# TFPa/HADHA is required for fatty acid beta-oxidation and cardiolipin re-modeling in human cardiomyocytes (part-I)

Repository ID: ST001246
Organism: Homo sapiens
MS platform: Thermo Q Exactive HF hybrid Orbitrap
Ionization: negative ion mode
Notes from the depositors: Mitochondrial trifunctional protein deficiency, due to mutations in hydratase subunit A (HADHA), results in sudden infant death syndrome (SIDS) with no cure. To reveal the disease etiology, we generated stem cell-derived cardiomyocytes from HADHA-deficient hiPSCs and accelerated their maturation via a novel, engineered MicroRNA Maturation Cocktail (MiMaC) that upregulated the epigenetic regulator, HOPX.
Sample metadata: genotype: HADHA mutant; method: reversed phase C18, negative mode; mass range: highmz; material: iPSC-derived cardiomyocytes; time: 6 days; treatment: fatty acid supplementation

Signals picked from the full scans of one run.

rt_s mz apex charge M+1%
338 1611.1403 8.5e4 1 59
338 1531.1462 7.4e4 - -
338 1546.1034 6.1e4 - -
338 1637.1553 4.4e4 - -
338 1606.1732 3.9e4 1 31
338 1390.0791 3.4e4 - -
338 1483.0533 2.4e4 - -
338 1442.0382 2.2e4 - -
338 1434.0901 2.0e4 1 93
338 1445.0589 1.9e4 1 58
338 1627.1819 1.7e4 - -
338 1616.1943 2.8e4 - -
338 1591.1709 2.2e4 - -
338 1606.0981 1.7e4 1 89
339 1654.2025 1.6e4 1 84
339 1622.1377 2.3e4 1 75
339 1379.8415 2.1e4 1 91
339 1575.1754 3.8e4 - -
339 1596.1263 3.3e4 1 81
339 1333.8354 1.4e5 1 81
339 1540.0691 9.5e4 1 103
339 1568.1242 8.6e4 1 93
339 1393.8567 7.3e4 - -
339 1593.1324 5.7e4 1 111
339 1618.1327 4.6e4 - -
339 1620.1437 3.7e4 1 61
339 1566.0792 3.4e4 - -
339 1571.1135 3.3e4 - -
339 1613.1718 3.2e4 - -
339 1395.8633 2.8e4 1 38
340 1498.1233 6.7e4 1 56
340 1443.0803 3.2e4 - -
340 1576.1255 7.2e4 1 92
340 1394.8597 6.2e4 - -
340 1592.1250 5.7e4 - -
340 1442.0675 3.9e4 - -
341 1397.0837 4.2e4 - -
341 1548.0750 3.2e4 1 108
341 1532.1543 2.6e4 1 76
341 1574.0471 2.0e4 1 88
341 1498.0619 1.4e5 1 106
341 1548.1793 8.3e4 - -
341 1550.0850 7.4e4 - -
341 1490.0514 5.9e4 1 94
341 1473.0424 3.7e4 1 76
341 1515.0727 2.7e4 - -
341 1372.0709 2.5e4 1 58
341 1253.0528 2.3e4 1 93
341 1596.1989 2.3e4 - -
341 1465.1379 2.3e4 - -
341 1249.8653 2.0e4 1 95
341 1303.0668 1.3e5 1 90
341 1399.0922 2.5e4 - -
342 1480.0897 1.1e5 1 32
342 1614.2078 9.9e4 1 97
342 1573.1883 7.0e4 - -
342 1600.1898 3.9e4 1 116
342 1508.1587 2.9e4 1 106
342 1371.0650 2.8e4 - -
342 1329.0830 2.7e4 1 88
342 1638.1710 1.9e4 - -
342 1622.1171 1.8e4 - -
342 1288.2543 1.7e4 - -
343 1525.1661 8.7e4 - -
343 1572.1797 7.2e4 - -
343 1619.1404 4.5e4 - -
343 1317.0923 3.0e4 - -
343 1605.1484 2.7e4 - -
343 1266.0661 2.4e4 - -
343 1559.1729 2.2e4 - -
343 1206.9970 1.8e4 1 90
344 1682.2331 1.3e5 1 108
344 1566.1701 7.3e4 1 44
344 1570.1394 7.2e4 1 88
344 1576.2035 6.9e4 1 104
344 1664.2265 5.0e4 1 80
344 1549.1928 4.7e4 - -
344 1490.1503 3.3e4 1 35
344 1631.1949 3.2e4 - -
344 1474.1456 3.2e4 1 29
344 1558.1553 2.9e4 - -
344 1650.2055 2.5e4 1 101
344 1364.9505 2.5e4 - -
344 1583.1591 1.7e4 - -
344 1661.1881 1.7e4 - -
344 1626.2134 3.4e4 - -
344 1671.2060 2.1e4 - -
344 1598.2118 3.1e4 - -
344 1658.2012 3.1e4 1 88
344 1654.2111 2.4e4 - -
344 1584.1801 2.1e4 1 83
344 1596.1738 1.7e4 - -
345 1599.2174 3.1e4 - -
345 1516.1532 2.2e4 - -
345 1684.2325 8.9e4 1 75
345 1574.2138 7.4e4 1 83
345 1644.1455 7.0e4 1 113
345 1640.2250 5.9e4 1 104
345 1211.0417 5.3e4 1 74
345 1647.1438 3.5e4 1 58
345 1593.1882 3.4e4 - -
345 1627.2175 3.3e4 - -
345 1363.9465 2.6e4 - -
345 1401.0470 2.5e4 - -
345 1653.2029 2.5e4 - -
345 1660.1935 2.0e4 - -
345 1668.2200 7.3e4 1 93
345 1526.1781 3.0e4 - -
345 1672.1847 2.5e4 - -
345 1501.1675 2.2e4 - -
345 1662.1689 1.7e4 - -
345 1551.0962 5.5e4 - -
345 1560.1917 3.6e4 1 95
345 1605.1881 3.5e4 - -
345 1469.1041 3.4e4 - -
345 1600.1481 2.6e4 - -
345 1394.0947 2.2e4 1 94
346 1579.1427 1.3e5 - -
346 1646.1534 6.1e4 - -
346 1605.1699 4.5e4 - -
346 1398.0871 4.3e4 - -
346 1648.1403 2.9e4 - -
346 1583.1479 2.4e4 - -
346 1336.1050 2.1e4 1 38
346 1698.2271 2.7e4 1 87
346 1334.0974 4.3e4 1 81
346 1360.1132 2.4e4 1 104
346 1580.1550 1.1e5 1 73
346 1489.1386 8.1e4 - -
346 1526.0730 6.8e4 - -
346 1620.2200 4.8e4 - -
346 1632.2014 2.8e4 1 65
346 1527.1768 2.5e4 - -
346 1572.1316 2.5e4 - -
346 1700.2249 2.5e4 1 67
346 1559.1417 2.4e4 - -
346 1607.1606 2.4e4 - -
347 1536.1921 9.8e4 1 97
347 1448.0423 6.6e4 1 93
347 1350.0317 5.9e4 1 85
347 1628.2198 4.6e4 1 95
347 1534.1427 4.5e4 1 90
347 1671.1812 3.8e4 - -
347 1418.0605 2.9e4 1 83
347 1649.1483 1.7e4 1 76
347 1673.1643 1.6e4 1 106
347 1642.2338 7.9e4 1 88
347 1708.2497 3.4e4 1 92
347 1694.2349 2.0e4 1 100
347 1609.1701 1.7e4 1 125
347 1622.1366 1.9e4 - -
347 1548.1736 3.9e4 - -
347 1292.8536 2.4e4 - -
347 1400.0386 3.1e4 - -
348 1294.0664 5.6e4 1 83
348 1595.1470 5.0e4 1 78
348 1276.0550 4.0e4 1 80
348 1600.2330 2.7e4 1 86
348 1587.1991 2.3e4 - -
348 1501.0689 3.0e4 - -
348 1466.0574 2.7e4 1 84
348 1331.8181 2.1e4 1 89
348 1345.8336 6.8e4 1 86
348 1398.0242 5.9e4 1 102
348 1622.1607 2.9e4 1 62
349 1508.0426 1.8e4 - -
349 1987.3483 3.0e4 1 127
349 1968.3716 2.8e4 1 32
349 1444.0746 1.2e5 1 95
349 1620.1558 4.5e4 1 97
349 1507.0438 3.0e4 - -
349 1209.7331 2.4e4 - -
349 1604.1594 1.8e4 - -
349 1240.0577 1.2e5 - -
349 1460.1065 8.0e4 1 60
349 1474.1512 7.6e4 - -
349 1965.3641 6.7e4 1 127
349 1344.0820 6.5e4 1 116
349 1606.1770 5.9e4 1 87
349 1516.0691 4.6e4 - -
349 1469.0775 4.2e4 - -
349 1242.0631 3.0e4 1 40
349 1237.0584 2.8e4 - -
349 1314.9333 2.5e4 - -
349 1284.0779 2.3e4 - -
350 1419.1044 3.1e4 - -
350 1557.0644 2.7e4 - -
350 1402.2679 2.7e4 1 102
350 1401.8624 2.5e4 1 92
350 1375.0157 1.9e4 - -
350 1268.8427 1.8e4 - -
350 1679.9710 1.7e4 - -
350 1579.9733 2.2e4 1 33
350 1241.0600 8.3e4 - -
351 1440.0823 9.1e4 1 74
351 1510.1198 6.1e4 - -
351 1597.2296 3.8e4 1 108
351 1313.9311 3.3e4 - -
351 1238.0589 2.7e4 - -
351 1542.0843 1.3e5 1 101
351 1347.0675 8.9e4 1 98
351 1573.1691 4.5e4 - -
351 1509.1118 3.3e4 - -
351 1451.0622 8.0e4 - -
351 1432.0886 6.7e4 1 77
351 1452.2963 6.5e4 1 98
351 1287.0739 5.9e4 - -
351 1475.1606 5.9e4 1 43
351 1453.2557 5.7e4 - -
351 1302.8912 4.0e4 - -
351 1289.0763 3.2e4 - -
351 1388.9660 2.4e4 1 131
352 1275.8880 5.4e4 1 59
352 1266.0726 2.8e4 - -
352 1483.0990 1.2e5 1 58
352 1363.9496 7.5e4 1 86
352 1502.3212 7.3e4 1 100
352 1600.0595 5.4e4 - -
352 1316.0849 4.5e4 1 72
352 1541.0960 4.3e4 - -
352 1592.1261 3.1e4 1 144
352 1602.0651 3.0e4 - -
352 1436.9831 2.9e4 - -
352 1334.0966 2.5e4 - -
352 1280.8290 1.8e4 - -
352 1350.0770 1.8e4 - -
352 1524.1719 1.3e5 1 107
352 1501.8679 7.2e4 - -
352 1500.1726 3.4e4 - -
353 1466.0939 4.7e4 1 123
353 1262.8280 2.7e4 - -
353 1399.0873 1.0e5 1 44
353 1469.1221 5.5e4 - -
353 1550.1935 5.4e4 1 88
353 1601.0692 4.7e4 - -
353 1288.0746 4.6e4 - -
353 1274.8844 4.3e4 - -
353 1478.3156 3.3e4 - -
353 1607.0777 2.7e4 - -
353 1279.8260 2.6e4 - -
353 1322.8323 2.3e4 - -
353 1321.9013 2.3e4 - -
353 1314.0864 2.0e4 - -
353 1517.1102 1.1e5 - -
353 1527.0881 1.1e5 - -
353 1249.8616 6.1e4 1 89
353 1501.1791 2.7e4 - -
353 1260.8163 2.1e4 - -
353 1220.7863 1.7e4 - -
353 1314.8537 1.7e4 - -
353 1694.2380 2.6e4 - -
354 1321.8321 2.1e4 - -
354 1423.0983 3.4e4 1 85
354 1277.8894 1.7e4 - -
354 1459.1629 1.3e5 1 83
354 1516.1068 1.2e5 - -
354 1527.1864 1.2e5 - -
354 1580.1529 1.1e5 1 89
354 1518.1020 9.5e4 - -
354 1614.1836 6.3e4 1 139
354 1374.0838 6.0e4 1 41
354 1568.0972 5.8e4 1 94
354 1213.7668 5.5e4 1 85
354 1644.1476 4.8e4 1 113
354 1493.1118 4.7e4 - -
354 1373.0812 4.3e4 - -
354 1534.1225 4.0e4 - -
354 1489.1773 3.1e4 - -
354 1356.8706 2.9e4 - -
354 1336.8641 2.2e4 - -
354 1322.9062 2.2e4 - -
354 1225.8599 2.1e4 - -
354 1320.8599 2.0e4 - -
354 1318.8517 2.0e4 - -
354 1313.0881 1.9e4 - -
354 1289.8468 1.7e4 - -
355 1561.2091 6.1e4 - -
355 1695.2362 3.0e4 1 66
355 1446.1271 2.6e4 - -
355 1630.1454 1.7e4 1 102
355 1400.8698 2.8e4 1 48
355 1277.0879 1.4e5 - -
355 1413.8838 1.2e5 1 77
355 1682.2309 8.2e4 1 99
355 1616.2442 7.5e4 - -
355 1567.1780 7.2e4 - -
355 1655.2741 6.2e4 1 105
355 1499.1142 6.0e4 - -
355 1620.1586 5.9e4 1 102
355 1327.8465 5.8e4 1 72
355 1582.1707 5.3e4 - -
355 1327.1033 5.2e4 - -
355 1668.2213 5.0e4 1 108
355 1593.1845 4.5e4 - -
355 1708.2499 3.3e4 1 88
355 1387.8666 3.2e4 1 77
355 1641.2590 3.1e4 1 106
355 1671.1702 2.9e4 1 77
355 1473.1223 2.8e4 - -
355 1319.0993 2.2e4 - -
355 1697.2533 2.1e4 1 90
355 1445.1216 2.1e4 - -
355 1339.9481 2.0e4 1 80
356 1524.1275 1.3e5 - -
356 1461.1722 9.4e4 1 74
356 1576.2738 7.6e4 1 88
356 1595.1373 3.9e4 - -
356 1602.2924 2.7e4 1 126
356 1688.1749 2.2e4 1 80
356 1399.8661 3.1e4 - -
356 1528.1879 4.5e4 - -
356 1646.1432 1.9e4 - -
356 1591.1452 6.8e4 - -
356 1525.1303 4.0e4 - -
356 1345.1142 3.4e4 1 107
356 1622.1664 3.3e4 - -
356 1610.1940 2.7e4 - -
356 1253.0828 1.8e4 - -
357 1555.2108 1.1e5 - -
357 1618.1991 1.1e5 1 94
357 1700.2045 2.6e4 1 103
357 1715.2294 2.3e4 - -
357 1636.2053 4.7e4 - -
357 1612.1396 2.6e4 1 94
357 1251.0719 2.1e4 - -
357 1649.2329 2.0e4 - -
357 1714.2263 2.3e4 - -
357 1716.2229 1.8e4 - -
357 1462.1176 1.3e5 1 94
357 1605.2535 9.9e4 - -
357 1565.2164 9.6e4 1 111
357 1658.2346 6.6e4 1 109
357 1571.1389 6.6e4 - -
357 1550.1361 5.2e4 1 70
357 1647.2339 4.6e4 1 76
357 1644.2337 3.7e4 1 94
357 1497.9047 3.6e4 1 81
357 1637.1907 3.4e4 - -
357 1662.2499 3.3e4 - -
357 1642.1350 1.9e4 1 58
358 1651.1895 8.3e4 1 59
358 1591.2354 3.3e4 1 153
358 1606.2567 8.5e4 - -
358 1667.1818 3.4e4 - -
358 1561.1681 2.8e4 - -
359 1650.1878 8.6e4 - -
359 1664.1976 7.6e4 - -
359 1666.1931 5.6e4 - -
359 1668.1732 2.5e4 1 76
359 1685.2460 2.1e4 - -
359 1732.1903 1.8e4 - -
359 1687.2546 1.7e4 - -
359 1602.1739 2.9e4 1 107
359 1662.1891 2.8e4 1 96
359 1631.2722 1.4e5 1 99
359 1676.2057 9.9e4 1 95
359 1617.2465 9.4e4 1 100
359 1690.2219 6.9e4 1 96
359 1354.1242 6.3e4 1 92
359 1665.1992 6.3e4 - -
359 1597.1952 5.8e4 - -
359 1607.2487 5.0e4 - -
359 1563.2240 4.0e4 - -
359 1576.1490 3.7e4 1 97
359 1561.2096 3.5e4 - -
359 1630.2105 3.1e4 - -
359 1378.1245 2.6e4 1 104
359 1699.2648 2.3e4 1 96
359 1265.8463 2.3e4 - -
359 1649.1998 1.7e4 - -
359 1713.2750 1.7e4 1 90
359 1758.2064 1.7e4 1 99
359 1598.1416 4.1e4 1 73
359 1422.1521 2.1e4 - -
359 1500.1478 1.8e4 - -
360 1628.2122 3.8e4 1 106
360 1725.2750 2.6e4 - -
360 1643.2596 1.3e5 1 78
360 1567.1874 8.9e4 - -
360 1526.1532 6.3e4 - -
360 1642.2461 5.2e4 - -
360 1613.1910 4.6e4 - -
360 1552.1633 4.0e4 - -
360 1688.2031 2.5e4 1 113
360 1518.0794 2.5e4 1 103
360 1720.2248 1.9e4 - -
360 1396.1345 4.9e4 - -
360 1528.1613 3.8e4 - -
360 1615.1199 1.7e4 - -
360 1739.2928 1.7e4 1 96
361 1702.2204 9.6e4 1 101
361 1646.2636 2.2e4 - -
362 1553.1945 9.6e4 1 100
362 1397.1388 5.4e4 1 49
362 1339.9091 1.7e4 1 82
362 1717.2401 1.0e5 1 57
362 1345.1133 6.9e4 1 93
362 1508.1058 5.1e4 1 106
362 1415.0942 4.7e4 1 94
362 1534.1207 3.8e4 - -
